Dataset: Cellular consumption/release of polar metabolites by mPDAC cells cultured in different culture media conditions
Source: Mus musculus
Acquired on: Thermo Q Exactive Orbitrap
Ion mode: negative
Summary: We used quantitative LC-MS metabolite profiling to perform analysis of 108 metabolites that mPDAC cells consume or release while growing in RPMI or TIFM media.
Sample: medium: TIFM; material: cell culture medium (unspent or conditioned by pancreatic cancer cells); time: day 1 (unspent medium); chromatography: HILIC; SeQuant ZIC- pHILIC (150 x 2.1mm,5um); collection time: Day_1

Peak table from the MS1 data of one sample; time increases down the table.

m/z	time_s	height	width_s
123.057	211	2.0e4	8
405.162	211	2.0e4	6
475.161	213	9.8e4	5
162.904	213	7.1e4	8
101.062	213	6.4e4	6
158.084	213	5.0e4	8
165.051	213	4.0e4	5
122.039	213	3.5e4	5
346.092	213	3.4e4	5
159.479	213	3.1e4	13
129.077	213	3.1e4	5
215.116	213	2.9e4	6
637.904	213	2.9e4	12
323.010	213	2.8e4	10
185.084	213	2.7e4	13
149.002	213	2.6e4	5
277.062	213	2.2e4	6
101.036	213	2.0e4	8
164.901	214	7.0e4	6
285.075	214	3.9e4	7
194.078	214	2.9e4	7
209.047	214	2.9e4	7
479.218	214	2.3e4	10
662.400	214	2.2e4	35
304.081	215	5.6e4	8
133.993	215	5.1e4	17
321.012	215	4.0e4	8
637.918	215	2.7e4	10
176.988	215	1.9e4	6
188.037	216	1.2e5	8
368.024	216	2.8e4	8
144.047	216	2.5e4	12
114.937	217	1.1e5	19
75.011	217	7.5e4	13
169.851	217	5.0e4	18
150.067	217	4.0e4	8
132.930	217	3.8e4	24
293.109	217	3.0e4	14
193.054	217	2.3e4	7
226.110	217	1.9e4	16
194.870	219	1.6e5	12
125.901	219	1.0e5	20
212.837	219	8.1e4	14
130.932	219	6.1e4	20
268.052	219	6.1e4	10
117.057	219	5.9e4	13
116.935	219	5.5e4	22
132.869	219	4.3e4	18
167.853	219	4.1e4	14
198.867	219	3.0e4	10
122.073	219	2.1e4	10
196.868	220	1.5e5	12
127.898	220	1.0e5	19
214.835	220	8.9e4	12
195.062	220	8.8e4	10
205.834	220	7.6e4	12
216.832	220	4.5e4	12
144.917	220	2.7e4	20
134.866	220	2.7e4	19
107.935	221	1.4e5	18
203.836	221	6.2e4	12
263.079	221	3.9e4	16
207.832	221	2.9e4	10
175.063	221	2.5e4	16
553.742	221	2.0e4	6
187.907	222	3.3e4	18
189.042	222	3.1e4	12
171.849	222	2.3e4	10
143.917	223	1.9e5	24
242.015	223	9.5e4	12
206.050	225	5.9e4	11
229.041	225	2.8e4	11
114.903	225	2.5e4	19
180.071	226	4.6e4	8
141.925	226	3.7e4	23
159.477	226	3.6e4	17
637.906	226	2.7e4	12
137.942	227	2.8e4	41
75.016	227	2.4e4	16
350.007	228	2.8e4	19
753.665	228	2.1e4	19
300.956	228	2.0e4	11
101.025	229	2.3e5	11
146.029	229	6.9e4	12
162.961	229	3.8e4	38
126.988	229	2.7e4	12
376.937	229	2.4e4	11
298.959	231	1.4e5	11
87.009	231	6.0e4	25
114.020	231	4.4e4	12
137.992	232	2.4e4	98
104.004	232	2.3e4	13
205.093	233	2.9e4	10
169.001	234	2.5e4	11
153.983	235	2.2e5	11
76.971	235	1.3e5	60
277.966	235	3.8e4	40
637.921	235	2.8e4	9
130.932	235	2.5e4	10
159.483	235	2.3e4	10
139.077	237	4.4e4	13
294.906	237	2.5e4	46
159.068	238	3.7e4	22
357.034	239	4.6e4	12
379.146	240	3.4e4	17
128.998	240	2.7e4	30
138.068	242	3.8e4	13
220.938	242	3.5e4	101
191.058	244	1.2e5	13
423.936	244	2.7e4	75
267.093	245	2.6e5	15
76.971	245	1.3e5	11
147.067	245	9.6e4	13
192.090	245	4.3e4	13
168.068	245	3.5e4	10
87.046	245	3.2e4	23
637.906	245	2.7e4	13
122.969	246	6.8e4	121
145.985	246	2.4e4	39
133.043	246	2.3e4	17
104.004	246	2.0e4	7
193.102	248	3.0e4	24
398.876	248	2.4e4	97
145.052	249	2.4e4	27
423.921	249	2.2e4	13
134.974	250	2.2e4	46
227.999	251	2.6e4	10
135.946	252	6.3e4	145
91.031	252	3.8e4	16
116.026	252	2.5e4	17
307.959	252	2.0e4	9
133.993	254	1.8e5	12
163.091	254	3.5e4	13
125.901	255	3.9e4	22
111.017	257	1.1e5	8
637.894	257	3.2e4	13
131.495	257	2.7e4	6
194.048	259	8.1e4	12
284.988	259	4.4e4	13
111.026	259	4.3e4	13
159.476	259	3.4e4	16
151.014	260	7.0e4	13
80.917	260	3.8e4	23
357.104	261	5.1e4	16
297.155	261	3.6e4	12
255.994	261	2.8e4	12
112.018	262	1.1e5	13
172.996	262	3.2e4	12
340.998	262	2.1e4	32
212.004	263	8.7e4	13
140.920	263	3.4e4	19
115.034	263	3.1e4	12
195.004	263	2.9e4	13
131.495	263	2.0e4	7
161.039	265	3.9e4	8
78.919	265	3.2e4	56
126.954	265	2.8e4	11
81.142	265	2.1e4	6
111.038	265	2.0e4	10
161.053	266	3.8e4	11
111.010	266	3.3e4	12
115.005	266	3.1e4	51
553.709	266	2.2e4	8
423.936	267	3.7e4	12
133.648	267	2.1e4	6
865.171	267	2.0e4	7
104.004	268	2.6e4	8
197.825	268	2.2e4	8
136.992	269	3.8e4	15
378.035	269	3.5e4	18
335.014	272	7.8e4	13
281.110	272	6.7e4	18
80.966	272	4.1e4	140
423.930	272	2.7e4	19
104.004	272	2.1e4	5
127.949	272	2.0e4	17
753.648	272	2.0e4	17
140.979	272	2.0e4	160
176.896	272	1.9e4	23
144.050	273	2.0e5	17
181.102	273	1.5e5	16
141.925	273	4.3e4	57
440.876	273	2.1e4	63
350.864	274	8.3e4	91
192.035	274	4.6e4	12
188.067	275	4.1e4	22
76.971	277	1.2e5	15
274.883	277	5.5e4	86
94.984	278	3.7e4	25
159.478	278	3.2e4	28
77.015	279	6.3e4	11
415.982	279	4.3e4	12
184.970	279	4.2e4	182
186.042	279	2.6e4	13
167.059	279	2.2e4	22
173.959	280	7.8e4	55
411.093	280	7.4e4	91
423.941	280	1.9e4	37
159.481	282	3.5e4	32
485.137	282	3.0e4	35
332.862	282	2.0e4	13
336.901	283	8.8e4	90
199.002	283	2.8e4	159
423.922	284	2.5e4	6
865.169	285	2.0e4	17
310.905	288	3.8e4	34
337.901	288	3.3e4	27
280.117	288	2.4e4	15
93.010	288	2.3e4	13
187.063	288	2.0e4	23
77.015	289	6.0e4	11
88.013	289	4.3e4	5
188.941	290	7.6e4	175
118.034	290	5.1e4	16
115.004	290	2.7e4	10
90.020	291	1.9e5	15
254.884	291	8.0e4	44
134.048	291	4.1e4	16
320.898	291	3.5e4	37
139.065	292	2.2e5	16
270.891	292	3.3e4	84
414.879	292	3.2e4	62
252.886	294	7.2e4	45
133.925	294	2.6e4	59
499.153	294	2.5e4	50
330.864	294	2.0e4	34
76.971	295	1.3e5	7
389.095	295	5.0e4	18
163.989	295	2.1e4	74
94.978	296	4.1e4	40
160.951	296	2.9e4	60
115.922	296	2.9e4	54
277.966	297	4.4e4	37
284.943	299	1.3e5	13
132.013	299	7.1e4	13
228.934	299	5.0e4	111
423.970	299	2.9e4	8
112.972	299	2.7e4	12
233.976	299	2.3e4	39
185.014	300	6.2e4	14
362.921	300	2.7e4	8
206.952	300	2.4e4	36
637.902	301	2.7e4	22
285.943	301	1.9e4	10
131.036	302	3.6e4	20
105.003	302	3.4e4	19
125.901	302	2.6e4	17
156.079	303	3.3e4	18
76.971	304	1.6e5	7
96.978	304	1.5e5	118
122.026	304	4.0e4	24
139.977	304	2.9e4	129
160.009	306	8.3e4	14
104.004	306	2.3e4	18
106.004	306	2.0e4	25
753.655	306	1.9e4	24
208.936	307	6.7e4	70
83.037	307	4.1e4	14
141.925	307	3.8e4	64
313.933	307	3.4e4	19
113.050	307	3.4e4	11
237.952	307	2.2e4	15
399.061	308	3.0e4	19
235.956	309	2.3e5	19
281.101	309	1.1e5	13
210.933	309	2.9e4	80
662.402	309	2.0e4	64
322.080	310	6.7e4	17
147.031	310	3.7e4	18
290.131	310	2.8e4	6
146.083	310	2.2e4	11
226.132	310	2.1e4	14
321.084	310	2.1e4	17
149.048	312	6.5e4	12
437.217	312	2.4e4	13
112.049	312	2.1e4	12
105.001	313	9.3e4	285
400.058	313	9.0e4	19
401.102	313	2.9e4	14
115.005	313	2.8e4	21
148.045	313	2.6e4	15
93.010	313	1.9e4	10
82.955	314	2.1e5	5
470.050	314	2.0e4	14
134.037	315	6.9e4	15
236.955	315	3.0e4	18
392.072	316	1.4e5	19
302.067	316	3.4e4	10
159.478	316	3.4e4	29
256.921	318	1.9e5	10
76.971	318	1.5e5	19
258.918	318	7.0e4	7
129.020	318	5.8e4	23
85.005	318	2.4e4	16
334.899	319	3.4e4	11
257.921	319	2.8e4	7
338.040	320	1.7e5	27
84.952	320	1.3e5	13
145.025	320	7.1e4	20
462.176	320	4.8e4	14
423.950	320	2.0e4	11
105.937	321	5.7e4	44
260.061	321	2.9e4	11
94.973	321	2.7e4	21
662.392	321	2.0e4	24
115.004	322	2.9e4	13
88.005	322	2.9e4	43
94.978	324	5.9e4	24
243.082	324	4.4e4	6
164.066	325	4.3e4	16
227.999	325	4.0e4	18
164.080	325	2.7e4	7
355.048	325	1.9e4	5
304.081	326	7.4e4	19
365.049	326	3.2e4	24
423.940	326	3.0e4	11
426.018	326	2.7e4	22
472.070	326	2.3e4	10
133.062	327	9.3e4	18
173.103	327	6.7e4	14
153.088	327	6.3e4	18
286.070	327	4.7e4	16
200.058	327	4.6e4	16
669.089	327	3.2e4	13
339.053	327	2.1e4	20
348.071	328	2.4e5	18
361.001	328	1.3e5	18
327.047	328	9.2e4	17
88.041	328	3.0e4	23
323.995	328	2.7e4	14
190.020	328	2.5e4	20
339.041	328	2.3e4	30
137.992	328	2.3e4	55
446.999	328	2.1e4	16
152.037	328	2.0e4	19
495.121	330	2.2e5	12
487.136	330	1.2e5	13
494.125	330	6.4e4	12
423.933	330	3.7e4	6
137.942	330	3.6e4	25
509.118	330	3.5e4	12
110.026	330	2.5e4	18
637.600	330	2.0e4	16
425.017	331	1.3e5	22
135.069	331	1.2e5	18
569.259	331	5.2e4	19
502.994	331	4.5e4	19
415.070	331	4.3e4	18
598.984	331	3.1e4	17
179.086	331	2.4e4	13
115.922	331	2.3e4	11
112.018	331	2.1e4	11
541.226	331	2.1e4	22
556.246	331	2.0e4	22
322.991	332	1.8e5	20
265.046	332	1.3e5	19
481.198	332	8.0e4	20
147.046	332	7.5e4	16
166.019	332	6.7e4	16
342.990	332	5.4e4	18
243.051	332	3.1e4	16
115.005	332	3.0e4	23
113.025	332	3.0e4	24
170.033	332	3.0e4	13
410.091	332	2.6e4	16
591.110	332	2.5e4	13
324.989	333	1.9e5	19
77.015	333	6.8e4	38
325.047	333	6.6e4	17
265.077	333	6.1e4	20
305.039	333	5.9e4	22
424.020	333	3.7e4	20
438.979	333	3.4e4	20
509.221	333	2.8e4	18
443.027	333	2.3e4	23
124.008	333	2.2e4	8
76.971	334	1.8e5	13
96.010	334	9.8e4	39
555.244	334	6.2e4	18
381.010	334	4.5e4	20
583.274	334	3.4e4	25
326.044	334	2.4e4	17
362.003	334	2.4e4	17
637.926	334	2.3e4	10
135.946	336	6.6e4	33
244.061	336	2.9e4	30
371.012	336	2.6e4	19
662.404	336	2.0e4	22
181.052	337	4.2e4	12
253.077	337	2.4e4	14
196.030	338	5.0e4	16
423.960	338	2.7e4	6
392.144	340	1.3e5	13
145.985	340	2.2e4	20
587.146	340	2.1e4	12
428.841	340	2.0e4	16
273.885	341	1.2e5	31
386.124	341	9.0e4	16
270.891	341	3.6e4	24
192.913	343	1.1e5	37
